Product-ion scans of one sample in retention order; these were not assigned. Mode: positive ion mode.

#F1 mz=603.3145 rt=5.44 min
ProductMz | rel_int
603.3161 | 100
186.1214 | 4
523.4263 | 3
117.0877 | 3
157.0992 | 3
81.0242 | 2
215.1397 | 2
601.3954 | 2
483.3673 | 2
601.3202 | 2
389.2536 | 2
600.4258 | 2
273.1812 | 1
175.1250 | 1

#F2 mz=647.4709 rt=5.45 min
ProductMz | rel_int
647.4709 | 100
337.1049 | 10
527.3907 | 2
645.4124 | 1
528.3995 | 1
644.4554 | 1
89.0532 | 1
644.5182 | 1
337.0446 | 1
645.4581 | 1
645.4945 | 1
338.1155 | 1
643.8630 | 1
644.3463 | 1

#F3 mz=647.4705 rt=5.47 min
ProductMz | rel_int
647.4718 | 100
337.1060 | 28
527.3919 | 8
645.4387 | 7
567.4475 | 4
644.5014 | 4
644.4369 | 3
89.0570 | 3
249.1840 | 3
221.1355 | 3
117.0866 | 2
233.1741 | 2
479.3470 | 2
644.6108 | 2

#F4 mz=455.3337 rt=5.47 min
ProductMz | rel_int
455.3381 | 100
453.3357 | 22
437.3443 | 7
123.1122 | 4
315.2333 | 4
247.1721 | 4
149.1289 | 3
189.1496 | 3
147.1139 | 3
149.0565 | 3
452.3204 | 3
203.1813 | 3
438.3377 | 3
188.1234 | 3

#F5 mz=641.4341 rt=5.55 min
ProductMz | rel_int
641.4340 | 100
639.4600 | 9
325.2024 | 5
639.3719 | 4
638.4241 | 4
302.2017 | 3
468.3205 | 3
215.1519 | 3
337.0932 | 3
291.2887 | 2
638.5060 | 2
369.1863 | 2
447.2932 | 2
573.3161 | 2

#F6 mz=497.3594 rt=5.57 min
ProductMz | rel_int
497.3607 | 100
381.2766 | 47
495.3483 | 14
382.2858 | 11
423.2909 | 9
440.3246 | 7
439.3116 | 6
495.3094 | 6
223.0957 | 4
395.2924 | 4
413.3006 | 4
400.2869 | 3
277.2180 | 3
399.2600 | 3

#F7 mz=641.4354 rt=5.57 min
ProductMz | rel_int
641.4380 | 100
639.5102 | 9
639.3882 | 8
638.4505 | 7
639.4518 | 7
171.0186 | 5
638.4127 | 5
325.2113 | 4
638.5985 | 4
337.1213 | 4
115.0702 | 3
97.0606 | 3
626.4013 | 3
633.5437 | 3

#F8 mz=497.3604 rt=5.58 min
ProductMz | rel_int
497.3593 | 100
381.2767 | 82
439.3221 | 22
495.3538 | 18
382.2809 | 12
423.2862 | 9
413.3053 | 7
440.3241 | 7
165.0882 | 5
295.2347 | 5
159.1132 | 4
244.1807 | 4
346.2502 | 4
395.2939 | 4

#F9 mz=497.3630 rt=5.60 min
ProductMz | rel_int
497.3586 | 100
381.2804 | 37
495.3525 | 19
382.2807 | 19
439.3187 | 17
423.2872 | 13
440.3285 | 12
355.2615 | 8
481.3846 | 8
438.3106 | 6
494.5814 | 6
149.0948 | 6
477.3431 | 5
135.1105 | 4

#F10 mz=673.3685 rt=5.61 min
ProductMz | rel_int
673.3676 | 100
671.4592 | 45
670.9542 | 38
670.4470 | 35
407.2018 | 19
671.3908 | 11
365.1287 | 9
261.0830 | 8
433.1489 | 8
215.1582 | 8
635.4357 | 7
587.4506 | 6
537.4275 | 6
269.2156 | 6

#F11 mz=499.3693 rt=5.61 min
ProductMz | rel_int
497.3596 | 100
499.3689 | 79
381.2805 | 12
423.2820 | 10
496.3527 | 9
382.2789 | 7
439.3076 | 6
440.3178 | 6
497.2574 | 5
353.1817 | 5
195.0112 | 4
461.3044 | 4
355.2624 | 4
465.3321 | 3

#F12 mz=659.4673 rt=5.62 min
ProductMz | rel_int
657.4919 | 100
186.1218 | 47
117.0890 | 30
244.1728 | 27
656.5027 | 24
496.3359 | 23
656.9467 | 21
175.1310 | 20
157.0996 | 17
656.4262 | 17
488.3523 | 16
563.3740 | 14
233.1530 | 14
409.2449 | 13

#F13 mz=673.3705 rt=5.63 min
ProductMz | rel_int
670.4564 | 100
670.9573 | 99
671.4651 | 82
673.3691 | 82
407.2003 | 16
671.3645 | 9
365.1465 | 7
425.3749 | 7
389.2444 | 6
543.2219 | 6
671.1354 | 6
185.1147 | 6
571.3173 | 6
671.5903 | 6

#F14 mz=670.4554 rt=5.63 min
ProductMz | rel_int
670.4550 | 100
667.4494 | 18
667.7857 | 13
667.5092 | 11
668.1243 | 10
365.1401 | 10
366.1414 | 9
407.1989 | 9
668.4484 | 9
667.9630 | 8
662.5338 | 6
186.1217 | 5
385.2407 | 5
325.1942 | 4

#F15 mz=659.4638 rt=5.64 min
ProductMz | rel_int
657.4919 | 100
186.1209 | 96
656.4760 | 66
117.0875 | 64
657.4279 | 55
215.1493 | 53
99.0731 | 51
81.0239 | 49
233.1757 | 43
157.0993 | 42
291.2155 | 42
101.0928 | 41
115.0779 | 36
244.1639 | 36

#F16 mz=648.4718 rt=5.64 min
ProductMz | rel_int
337.1052 | 100
117.0872 | 24
175.1325 | 15
338.1107 | 14
166.1251 | 14
233.1749 | 10
204.1524 | 7
137.1046 | 7
291.2161 | 7
645.4424 | 7
262.1922 | 5
645.4946 | 5
367.2642 | 5
186.1239 | 4

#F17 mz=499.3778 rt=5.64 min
ProductMz | rel_int
499.3764 | 100
497.3600 | 13
439.3159 | 2
381.2853 | 1
147.0372 | 1
496.3552 | 1
173.1313 | 1
482.2798 | 1
223.1501 | 1
374.2174 | 1
433.3704 | 1
85.0589 | 1
371.2672 | 1
399.7570 | 1

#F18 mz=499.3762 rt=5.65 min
ProductMz | rel_int
499.3760 | 100
497.3615 | 24
381.2736 | 8
439.3134 | 4
496.3528 | 3
127.1105 | 1
95.0790 | 1
425.3119 | 1
440.3211 | 1
440.3553 | 1
497.2512 | 1
382.2708 | 1
456.3509 | 1
163.0734 | 1

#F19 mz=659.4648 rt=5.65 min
ProductMz | rel_int
186.1222 | 100
244.1631 | 43
215.1419 | 37
657.4843 | 36
175.1311 | 33
273.1906 | 32
447.2965 | 31
233.1726 | 28
505.3417 | 26
117.0843 | 26
389.2518 | 26
157.0999 | 24
81.0238 | 24
621.4145 | 24

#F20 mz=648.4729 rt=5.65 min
ProductMz | rel_int
337.1059 | 100
175.1297 | 38
117.0886 | 30
137.1038 | 24
233.1731 | 23
645.4703 | 16
204.1518 | 15
338.1094 | 14
108.0813 | 12
166.1248 | 11
115.0720 | 10
99.0759 | 9
291.2171 | 7
157.1201 | 6

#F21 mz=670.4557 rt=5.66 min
ProductMz | rel_int
670.4554 | 100
667.4743 | 7
668.4852 | 5
325.2050 | 4
667.7957 | 4
668.4026 | 3
659.9721 | 3
666.9864 | 3
667.3800 | 3
668.6288 | 3
659.4492 | 3
667.9818 | 3
668.1187 | 3
235.1411 | 2

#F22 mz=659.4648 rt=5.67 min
ProductMz | rel_int
186.1225 | 100
273.1848 | 91
244.1643 | 86
215.1455 | 75
175.1305 | 68
117.0861 | 50
657.4774 | 47
563.3756 | 39
447.2911 | 34
657.4316 | 34
157.0983 | 33
233.1761 | 32
505.3373 | 31
659.4647 | 25

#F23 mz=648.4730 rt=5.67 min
ProductMz | rel_int
337.1057 | 100
175.1303 | 39
137.1043 | 32
117.0888 | 26
108.0818 | 26
204.1502 | 20
338.1107 | 13
115.0713 | 13
233.1740 | 13
166.1277 | 12
291.2183 | 11
87.0412 | 11
645.4396 | 9
195.1520 | 8

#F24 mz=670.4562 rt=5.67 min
ProductMz | rel_int
670.4540 | 100
667.5057 | 9
667.4543 | 8
668.4641 | 7
668.1149 | 4
667.3809 | 3
667.8019 | 3
667.9048 | 3
302.2132 | 2
511.3684 | 2
161.0495 | 2
401.2282 | 2
621.4199 | 2
150.9908 | 1

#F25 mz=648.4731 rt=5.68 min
ProductMz | rel_int
337.1051 | 100
108.0825 | 29
175.1313 | 28
117.0879 | 19
137.1055 | 19
204.1530 | 14
338.1097 | 13
166.1241 | 11
115.0703 | 11
233.1734 | 10
262.1955 | 9
99.0751 | 9
645.4481 | 8
646.4641 | 6

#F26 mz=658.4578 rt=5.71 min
ProductMz | rel_int
185.1137 | 100
186.1226 | 49
655.4357 | 45
157.1029 | 43
115.0724 | 42
215.1454 | 41
656.4345 | 40
655.9304 | 36
233.1741 | 36
243.1582 | 35
175.1306 | 31
99.0783 | 25
389.2520 | 23
81.0265 | 21

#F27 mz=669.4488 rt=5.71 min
ProductMz | rel_int
669.4498 | 100
667.7890 | 44
667.4556 | 41
667.5317 | 16
666.4977 | 13
666.7372 | 10
325.1991 | 8
217.1807 | 7
80.9433 | 6
156.0923 | 6
163.0754 | 6
667.3492 | 6
145.1245 | 6
342.7206 | 5

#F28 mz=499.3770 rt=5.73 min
ProductMz | rel_int
499.3749 | 100
459.3229 | 20
497.3607 | 11
460.3279 | 7
496.3515 | 3
215.1829 | 3
457.3812 | 2
193.1117 | 2
497.2453 | 2
170.1702 | 2
361.3310 | 2
118.9952 | 1
173.1524 | 1
145.0951 | 1

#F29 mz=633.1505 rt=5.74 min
ProductMz | rel_int
633.1498 | 100
166.1269 | 10
204.1517 | 9
631.4361 | 9
117.0868 | 9
87.0393 | 8
630.5151 | 7
630.4499 | 7
297.0807 | 6
225.0632 | 6
629.4564 | 6
233.1776 | 5
372.0986 | 5
631.4965 | 5

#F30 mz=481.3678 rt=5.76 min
ProductMz | rel_int
481.3669 | 100
479.3498 | 43
159.1141 | 3
478.3448 | 3
320.8005 | 3
131.0788 | 3
387.3402 | 3
123.1142 | 2
157.0967 | 2
217.1997 | 2
425.3440 | 2
195.1757 | 2
234.9903 | 2
141.9817 | 2

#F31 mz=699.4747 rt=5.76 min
ProductMz | rel_int
699.4766 | 100
697.4678 | 11
697.5047 | 9
337.1119 | 8
696.4205 | 6
696.9868 | 5
696.0966 | 5
696.7706 | 5
117.0863 | 4
696.5570 | 4
697.4275 | 4
512.9691 | 4
643.3442 | 4
197.1384 | 4

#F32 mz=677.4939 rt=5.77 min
ProductMz | rel_int
365.1349 | 100
337.1050 | 56
117.0878 | 49
108.0801 | 47
175.1294 | 42
366.1408 | 29
204.1519 | 28
338.1082 | 19
233.1730 | 18
115.0729 | 18
675.4404 | 16
101.0903 | 14
137.1035 | 14
166.1251 | 13

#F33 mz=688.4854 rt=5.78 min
ProductMz | rel_int
186.1225 | 100
215.1430 | 71
244.1656 | 62
273.1838 | 59
175.1302 | 53
157.1004 | 48
117.0883 | 38
686.4525 | 35
302.2110 | 34
81.0256 | 27
331.2204 | 26
685.4413 | 25
447.2916 | 23
679.4594 | 22

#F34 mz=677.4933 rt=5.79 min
ProductMz | rel_int
365.1361 | 100
175.1316 | 62
233.1758 | 50
117.0866 | 42
337.1050 | 42
137.1037 | 40
108.0834 | 30
166.1264 | 28
366.1388 | 24
115.0723 | 24
204.1543 | 23
675.4498 | 22
291.2174 | 19
99.0754 | 18

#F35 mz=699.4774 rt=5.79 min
ProductMz | rel_int
699.4781 | 100
697.5026 | 3
337.0998 | 3
99.0758 | 2
303.1731 | 2
697.4670 | 2
563.3754 | 2
186.1241 | 2
215.1452 | 2
244.1644 | 2
338.1075 | 1
696.9999 | 1
291.8578 | 1
360.2430 | 1

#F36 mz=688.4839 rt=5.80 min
ProductMz | rel_int
186.1233 | 100
215.1453 | 79
686.4482 | 70
244.1650 | 69
686.9515 | 48
175.1309 | 44
117.0853 | 43
447.2953 | 43
389.2502 | 42
157.1012 | 41
273.1875 | 40
621.4190 | 33
233.1738 | 31
206.1380 | 28

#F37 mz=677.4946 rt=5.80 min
ProductMz | rel_int
365.1351 | 100
175.1316 | 61
337.1041 | 58
117.0878 | 43
233.1731 | 40
108.0825 | 37
204.1526 | 27
137.1026 | 23
262.1942 | 23
366.1369 | 22
166.1252 | 18
99.0778 | 16
157.1221 | 15
115.0727 | 13

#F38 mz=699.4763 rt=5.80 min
ProductMz | rel_int
699.4752 | 100
697.5073 | 5
302.2055 | 3
157.1006 | 2
696.9995 | 2
186.1219 | 2
215.1388 | 2
117.0888 | 1
387.2574 | 1
245.1404 | 1
371.2537 | 1
628.4081 | 1
697.1353 | 1
696.4807 | 1

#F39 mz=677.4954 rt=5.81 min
ProductMz | rel_int
365.1353 | 100
337.1038 | 46
117.0878 | 33
108.0815 | 31
166.1245 | 29
175.1316 | 27
262.1917 | 23
115.0719 | 23
233.1739 | 21
137.1037 | 17
204.1537 | 14
677.4935 | 13
366.1400 | 13
338.1051 | 13

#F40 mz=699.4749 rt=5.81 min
ProductMz | rel_int
699.4763 | 100
697.5084 | 4
697.4490 | 4
215.1456 | 2
123.0763 | 2
680.6443 | 2
688.3828 | 2
697.0042 | 2
175.1335 | 1
695.9594 | 1
337.1099 | 1
536.8212 | 1
696.9599 | 1
135.1151 | 1

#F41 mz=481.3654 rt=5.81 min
ProductMz | rel_int
481.3639 | 100
479.3462 | 12
167.1448 | 3
423.3631 | 3
479.3954 | 3
102.0625 | 2
322.2846 | 2
478.3141 | 2
163.0816 | 2
347.2589 | 2
105.0221 | 2
166.0524 | 2
249.0294 | 2
479.2332 | 2

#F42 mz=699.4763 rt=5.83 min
ProductMz | rel_int
699.4756 | 100
697.0011 | 5
697.4583 | 4
697.5169 | 4
273.1867 | 3
108.0868 | 2
529.3278 | 2
249.0451 | 2
485.3114 | 2
235.2374 | 2
447.2879 | 2
695.4442 | 2
680.6348 | 2
696.4519 | 2

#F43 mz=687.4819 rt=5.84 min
ProductMz | rel_int
684.4565 | 100
684.9526 | 86
685.4612 | 54
215.1441 | 37
185.1130 | 32
186.1191 | 30
244.1659 | 28
685.9552 | 19
117.0880 | 19
445.2752 | 19
99.0792 | 18
505.3308 | 18
687.4774 | 17
157.1008 | 17

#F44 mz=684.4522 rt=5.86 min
ProductMz | rel_int
684.4516 | 100
681.4552 | 27
680.9387 | 24
366.1390 | 17
681.5175 | 11
681.9613 | 10
157.1027 | 9
367.1384 | 8
99.0769 | 8
243.1536 | 8
185.1116 | 8
115.0691 | 7
680.4507 | 7
338.1170 | 7

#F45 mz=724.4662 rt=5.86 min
ProductMz | rel_int
724.4623 | 100
117.0867 | 19
721.5194 | 14
175.1329 | 13
722.4951 | 9
118.0956 | 9
337.1036 | 8
721.9774 | 8
217.1115 | 7
233.1767 | 7
99.0767 | 6
135.0801 | 6
309.2328 | 6
721.3699 | 6

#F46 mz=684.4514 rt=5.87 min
ProductMz | rel_int
684.4536 | 100
680.9344 | 27
681.4431 | 26
681.5212 | 12
297.0176 | 10
681.9647 | 9
338.1115 | 9
366.1351 | 9
367.1355 | 8
682.4688 | 8
337.0997 | 7
223.0632 | 6
682.5260 | 6
680.4505 | 6

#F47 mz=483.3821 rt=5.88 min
ProductMz | rel_int
483.3814 | 100
481.3683 | 16
405.3529 | 8
195.1205 | 5
313.2528 | 2
281.2503 | 2
480.3778 | 1
136.1221 | 1
481.2377 | 1
406.3651 | 1
99.0767 | 1
225.1116 | 1
151.0941 | 1
306.1009 | 1

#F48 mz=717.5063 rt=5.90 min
ProductMz | rel_int
244.1642 | 100
186.1228 | 65
273.1867 | 63
117.0881 | 60
215.1438 | 56
715.5311 | 46
175.1302 | 40
233.1768 | 35
447.2943 | 35
505.3328 | 32
206.1403 | 29
273.6967 | 29
563.3810 | 29
621.4073 | 29

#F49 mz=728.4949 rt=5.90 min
ProductMz | rel_int
337.1051 | 100
728.4948 | 94
338.1110 | 17
724.9662 | 14
725.4705 | 12
726.5180 | 3
87.0420 | 3
725.9940 | 3
339.1155 | 3
233.1728 | 3
724.4493 | 3
108.0800 | 2
175.1314 | 2

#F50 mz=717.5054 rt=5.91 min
ProductMz | rel_int
215.1445 | 100
186.1236 | 99
244.1685 | 67
233.1766 | 60
117.0851 | 58
389.2524 | 56
157.1038 | 56
302.2082 | 55
447.2956 | 55
99.0757 | 54
175.1297 | 54
505.3356 | 49
621.4220 | 47
273.1877 | 44

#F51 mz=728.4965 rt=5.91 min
ProductMz | rel_int
728.4967 | 100
337.1043 | 37
338.1072 | 6
724.9695 | 5
725.4741 | 4
215.1406 | 3
725.9681 | 3
724.4709 | 3
726.0075 | 3
273.1834 | 3
725.5293 | 3
447.2935 | 3
621.4169 | 2
726.4671 | 2

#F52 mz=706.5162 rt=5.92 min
ProductMz | rel_int
233.1747 | 100
365.1366 | 84
175.1296 | 74
137.1027 | 70
117.0864 | 62
262.1956 | 53
702.9530 | 51
703.4544 | 51
204.1510 | 43
108.0814 | 39
115.0706 | 38
157.1210 | 36
166.1253 | 35
337.1039 | 31

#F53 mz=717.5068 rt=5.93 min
ProductMz | rel_int
186.1226 | 100
244.1649 | 59
215.1438 | 55
389.2522 | 51
117.0877 | 49
273.1865 | 47
505.3354 | 45
157.1012 | 42
175.1323 | 42
447.3029 | 38
621.4050 | 33
233.1761 | 31
157.1177 | 31
302.2053 | 28

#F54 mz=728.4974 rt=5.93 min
ProductMz | rel_int
728.4969 | 100
725.4684 | 8
337.1052 | 6
724.9792 | 4
389.2519 | 3
726.5406 | 3
215.1481 | 2
244.1659 | 2
117.0890 | 2
115.0669 | 2
725.5385 | 2
724.4388 | 1
726.0166 | 1
137.1029 | 1

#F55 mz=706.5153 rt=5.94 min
ProductMz | rel_int
175.1315 | 100
233.1750 | 98
117.0865 | 92
108.0819 | 91
137.1040 | 68
166.1254 | 66
291.2164 | 65
365.1360 | 60
115.0718 | 54
204.1532 | 43
99.0747 | 42
702.9540 | 40
157.1201 | 34
262.1947 | 34

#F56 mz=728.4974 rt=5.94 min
ProductMz | rel_int
728.4973 | 100
108.0825 | 3
726.4757 | 3
117.0887 | 2
724.9729 | 2
725.5640 | 2
726.0212 | 2
337.1047 | 2
726.5293 | 2
725.4602 | 2
725.5282 | 2
447.2964 | 2
89.0501 | 1
726.5792 | 1

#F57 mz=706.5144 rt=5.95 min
ProductMz | rel_int
365.1366 | 100
233.1735 | 96
204.1529 | 88
175.1315 | 86
117.0867 | 83
137.1039 | 67
291.2162 | 66
108.0816 | 65
262.1960 | 65
166.1254 | 54
115.0729 | 49
99.0759 | 42
702.9531 | 32
87.0387 | 27

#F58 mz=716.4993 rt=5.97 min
ProductMz | rel_int
713.4720 | 100
713.9770 | 98
714.4832 | 40
714.9765 | 37
215.1450 | 36
186.1215 | 31
302.2112 | 21
185.1119 | 21
117.0877 | 19
99.0749 | 19
679.4588 | 19
214.1376 | 18
244.1699 | 18
273.1873 | 17

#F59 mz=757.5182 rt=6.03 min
ProductMz | rel_int
757.5168 | 100
755.0394 | 4
755.5598 | 4
755.5148 | 4
755.5942 | 3
117.0864 | 3
331.2333 | 3
365.1448 | 3
389.2598 | 3
447.3141 | 3
445.2419 | 2
753.9973 | 2
754.5384 | 2
267.1814 | 2

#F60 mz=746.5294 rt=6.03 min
ProductMz | rel_int
744.8444 | 100
215.1465 | 99
244.1657 | 85
157.1011 | 76
117.0866 | 71
186.1229 | 67
302.2068 | 65
175.1317 | 63
157.1187 | 58
233.1793 | 48
743.5614 | 48
744.5684 | 45
273.1848 | 44
680.4632 | 33

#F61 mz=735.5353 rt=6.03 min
ProductMz | rel_int
175.1299 | 100
117.0876 | 94
262.1961 | 89
233.1724 | 73
115.0718 | 47
733.5672 | 46
137.1033 | 43
291.2220 | 33
204.1532 | 32
166.1215 | 31
108.0825 | 30
467.3083 | 29
735.5392 | 24
159.1344 | 22

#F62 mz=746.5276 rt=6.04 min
ProductMz | rel_int
215.1434 | 100
117.0872 | 96
186.1222 | 87
273.1860 | 73
331.2320 | 63
175.1312 | 60
244.1659 | 54
744.8439 | 54
302.2092 | 51
389.2500 | 51
157.1179 | 39
505.3396 | 38
99.0758 | 33
360.2531 | 33

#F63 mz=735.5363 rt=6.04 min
ProductMz | rel_int
175.1321 | 100
117.0876 | 96
233.1725 | 84
108.0821 | 58
137.1045 | 56
204.1542 | 53
291.2173 | 52
262.1942 | 46
87.0398 | 38
157.1210 | 27
224.1724 | 25
159.1341 | 24
99.0752 | 21
166.1272 | 19

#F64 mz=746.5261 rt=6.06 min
ProductMz | rel_int
186.1235 | 100
244.1647 | 82
215.1460 | 78
175.1315 | 68
302.2087 | 60
117.0879 | 59
447.2954 | 48
744.8414 | 47
273.1856 | 47
115.0715 | 35
157.1018 | 33
505.3357 | 33
389.2514 | 31
233.1724 | 30

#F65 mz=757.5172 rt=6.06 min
ProductMz | rel_int
757.5168 | 100
755.5906 | 4
337.1049 | 2
244.1676 | 2
273.1861 | 2
754.4919 | 2
755.0312 | 1
737.5029 | 1
273.6945 | 1
108.0834 | 1
561.3644 | 1
99.0766 | 1
291.2219 | 1
255.1557 | 1

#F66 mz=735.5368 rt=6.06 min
ProductMz | rel_int
117.0865 | 100
175.1314 | 95
233.1737 | 93
204.1511 | 70
137.1034 | 54
262.1956 | 49
166.1261 | 49
108.0821 | 46
291.2176 | 44
157.1205 | 41
115.0722 | 37
99.0756 | 34
309.2368 | 20
87.0367 | 20

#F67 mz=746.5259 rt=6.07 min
ProductMz | rel_int
215.1445 | 100
186.1226 | 99
244.1647 | 75
302.2078 | 69
175.1299 | 64
273.1865 | 64
117.0866 | 56
233.1754 | 45
447.2932 | 43
157.1003 | 42
744.8397 | 41
99.0767 | 32
157.1184 | 32
81.0257 | 31

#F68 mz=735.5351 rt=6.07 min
ProductMz | rel_int
233.1742 | 100
175.1310 | 87
108.0825 | 69
117.0874 | 59
262.1937 | 53
166.1248 | 31
204.1526 | 31
291.2174 | 29
137.1050 | 29
99.0765 | 25
115.0709 | 20
425.3092 | 17
195.1499 | 16
87.0383 | 16

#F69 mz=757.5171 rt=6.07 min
ProductMz | rel_int
757.5168 | 100
755.6000 | 5
755.5496 | 5
337.1044 | 4
755.0460 | 3
117.0876 | 2
447.2919 | 2
273.1913 | 1
99.0764 | 1
175.1312 | 1
755.3757 | 1
360.2508 | 1
215.1452 | 1
505.3362 | 1

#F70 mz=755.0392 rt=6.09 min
ProductMz | rel_int
337.1052 | 100
755.0377 | 39
753.5298 | 33
338.1105 | 20
273.1891 | 18
215.1389 | 16
747.0415 | 15
214.1319 | 13
117.0844 | 13
347.2311 | 13
751.4016 | 12
561.3829 | 12
233.1766 | 12
365.1405 | 12

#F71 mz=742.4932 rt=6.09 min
ProductMz | rel_int
742.4954 | 100
244.1661 | 65
117.0864 | 56
273.1865 | 45
186.1204 | 40
679.4590 | 38
563.3801 | 37
175.1325 | 37
185.1161 | 34
621.4174 | 32
739.5659 | 32
206.1406 | 30
157.1212 | 30
505.3443 | 29

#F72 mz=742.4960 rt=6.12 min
ProductMz | rel_int
742.4949 | 100
739.5640 | 17
244.1651 | 14
215.1429 | 13
621.4222 | 12
273.1861 | 12
740.5840 | 9
737.5083 | 9
157.1010 | 9
115.0700 | 8
117.0856 | 8
233.1732 | 7
87.0401 | 7
429.3734 | 7

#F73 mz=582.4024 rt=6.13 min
ProductMz | rel_int
582.4042 | 100
561.5153 | 10
562.5076 | 8
173.1536 | 5
261.2479 | 4
543.5011 | 4
300.2859 | 4
262.2294 | 4
393.3405 | 4
415.3124 | 4
558.0102 | 4
127.1087 | 4
263.9951 | 4
579.3992 | 4

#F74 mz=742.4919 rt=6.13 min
ProductMz | rel_int
742.4964 | 100
186.1245 | 18
505.3520 | 12
117.0886 | 10
739.5706 | 9
115.0733 | 7
337.1054 | 7
740.5765 | 7
389.2548 | 6
81.0258 | 6
299.0633 | 6
331.2262 | 6
739.5365 | 6
740.0556 | 6

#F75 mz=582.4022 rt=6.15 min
ProductMz | rel_int
582.4001 | 100
579.6597 | 18
561.4971 | 11
214.1586 | 10
579.4352 | 9
196.0936 | 7
251.2365 | 7
261.2426 | 7
173.0016 | 7
130.0851 | 6
279.2466 | 6
579.5042 | 6
95.0848 | 6
176.7849 | 6

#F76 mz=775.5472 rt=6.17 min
ProductMz | rel_int
244.1650 | 100
186.1228 | 88
215.1448 | 77
447.2915 | 61
302.2082 | 61
117.0856 | 57
115.0719 | 40
505.3358 | 40
233.1751 | 31
175.1324 | 31
272.1788 | 31
157.1007 | 30
737.5021 | 30
679.4600 | 29

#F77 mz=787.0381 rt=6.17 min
ProductMz | rel_int
787.0383 | 100
785.5271 | 16
365.1368 | 10
783.5900 | 5
784.8828 | 5
784.0524 | 5
784.5594 | 4
783.8688 | 4
310.6956 | 3
215.1494 | 2
366.1245 | 2
563.3925 | 2
186.1224 | 2
783.1180 | 2

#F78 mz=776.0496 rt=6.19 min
ProductMz | rel_int
215.1443 | 100
186.1224 | 86
273.1861 | 84
117.0881 | 67
244.1651 | 61
175.1306 | 43
505.3353 | 38
302.2073 | 37
331.2279 | 32
563.3749 | 29
447.2916 | 27
621.4056 | 24
737.4991 | 23
206.1403 | 23

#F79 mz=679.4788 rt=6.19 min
ProductMz | rel_int
365.1367 | 100
337.1051 | 50
603.4430 | 23
366.1383 | 23
338.1071 | 15
677.4894 | 8
367.1447 | 7
409.2693 | 6
351.2228 | 5
604.4535 | 5
215.1469 | 5
175.1363 | 4
598.4869 | 4
525.3349 | 4

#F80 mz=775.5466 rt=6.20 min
ProductMz | rel_int
244.1668 | 100
215.1434 | 100
273.1863 | 99
186.1212 | 88
302.2066 | 79
117.0876 | 63
447.2951 | 51
175.1314 | 50
233.1734 | 39
157.1204 | 37
505.3329 | 37
157.1016 | 35
389.2514 | 35
331.2223 | 32

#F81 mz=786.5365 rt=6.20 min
ProductMz | rel_int
786.5391 | 100
784.0569 | 5
784.5635 | 4
365.1383 | 3
783.5643 | 2
784.2133 | 2
691.4985 | 2
505.3308 | 2
783.8652 | 2
273.1885 | 1
447.2954 | 1
784.5019 | 1
563.3790 | 1
783.0203 | 1

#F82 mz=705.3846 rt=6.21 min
ProductMz | rel_int
705.3847 | 100
365.1376 | 71
366.1371 | 28
703.5125 | 15
625.4868 | 13
703.4644 | 10
143.1037 | 10
702.5270 | 10
337.1021 | 9
133.0959 | 8
585.4260 | 7
393.4742 | 6
701.5596 | 6
116.0799 | 5

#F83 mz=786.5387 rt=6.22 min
ProductMz | rel_int
786.5367 | 100
784.5602 | 4
784.0660 | 3
365.1372 | 3
783.5964 | 2
563.3809 | 2
273.1947 | 2
783.5446 | 1
783.0468 | 1
175.1312 | 1
505.3309 | 1
782.6199 | 1
785.0135 | 1
337.1017 | 1

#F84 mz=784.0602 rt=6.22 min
ProductMz | rel_int
365.1387 | 100
781.6100 | 62
784.0577 | 62
781.5704 | 54
337.1053 | 44
186.1214 | 37
302.7120 | 36
331.2314 | 35
505.3379 | 30
99.0780 | 29
302.2083 | 27
366.1379 | 27
244.1615 | 24
447.2970 | 24

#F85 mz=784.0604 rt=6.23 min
ProductMz | rel_int
781.6147 | 100
784.0618 | 75
365.1378 | 75
447.2908 | 68
117.0870 | 59
215.1433 | 52
679.4637 | 52
244.1626 | 46
366.1367 | 38
776.0466 | 38
175.1302 | 31
186.1218 | 30
564.3813 | 28
273.1885 | 26

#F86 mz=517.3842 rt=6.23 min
ProductMz | rel_int
517.3871 | 100
233.1137 | 51
515.4091 | 19
108.0810 | 18
115.0710 | 17
515.3715 | 15
118.1074 | 12
366.9286 | 12
459.2979 | 11
157.1002 | 11
403.2346 | 10
515.2982 | 10
320.7873 | 9
233.0830 | 9

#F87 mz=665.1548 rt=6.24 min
ProductMz | rel_int
117.0873 | 100
175.1292 | 53
108.0831 | 44
137.1045 | 41
233.1774 | 38
663.4534 | 35
166.1252 | 33
159.1348 | 29
99.0775 | 29
234.1794 | 26
115.0704 | 24
663.5277 | 24
663.3705 | 22
87.0377 | 20

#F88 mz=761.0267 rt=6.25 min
ProductMz | rel_int
233.1742 | 100
175.1303 | 69
117.0871 | 68
137.1030 | 63
108.0828 | 42
262.1978 | 37
291.2138 | 36
166.1275 | 29
115.0719 | 29
157.1199 | 26
87.0385 | 24
425.3128 | 22
176.1322 | 21
204.1535 | 20

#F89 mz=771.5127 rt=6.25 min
ProductMz | rel_int
771.5137 | 100
186.1228 | 64
215.1431 | 47
244.1624 | 43
691.4917 | 42
302.2069 | 33
273.1891 | 30
157.1194 | 29
769.6713 | 29
621.4212 | 24
117.0832 | 23
389.2554 | 23
447.2961 | 20
505.3309 | 18

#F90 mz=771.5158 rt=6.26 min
ProductMz | rel_int
771.5131 | 100
215.1463 | 41
244.1649 | 39
117.0865 | 38
186.1195 | 36
273.1875 | 35
99.0751 | 29
691.4977 | 29
175.1303 | 28
302.2085 | 25
679.4556 | 23
769.6743 | 20
505.3356 | 18
233.1767 | 15

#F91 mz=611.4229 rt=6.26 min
ProductMz | rel_int
611.4257 | 100
423.3544 | 12
609.5002 | 9
167.1312 | 6
337.1107 | 6
608.4921 | 6
425.3829 | 6
297.2362 | 6
300.2059 | 6
85.0956 | 5
211.1507 | 5
407.3638 | 5
608.3714 | 5
530.3884 | 5

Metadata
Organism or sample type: Homo sapiens
Acquired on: maXis
This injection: clinical group: healthy; material: skin
Study: DrugMetabolism
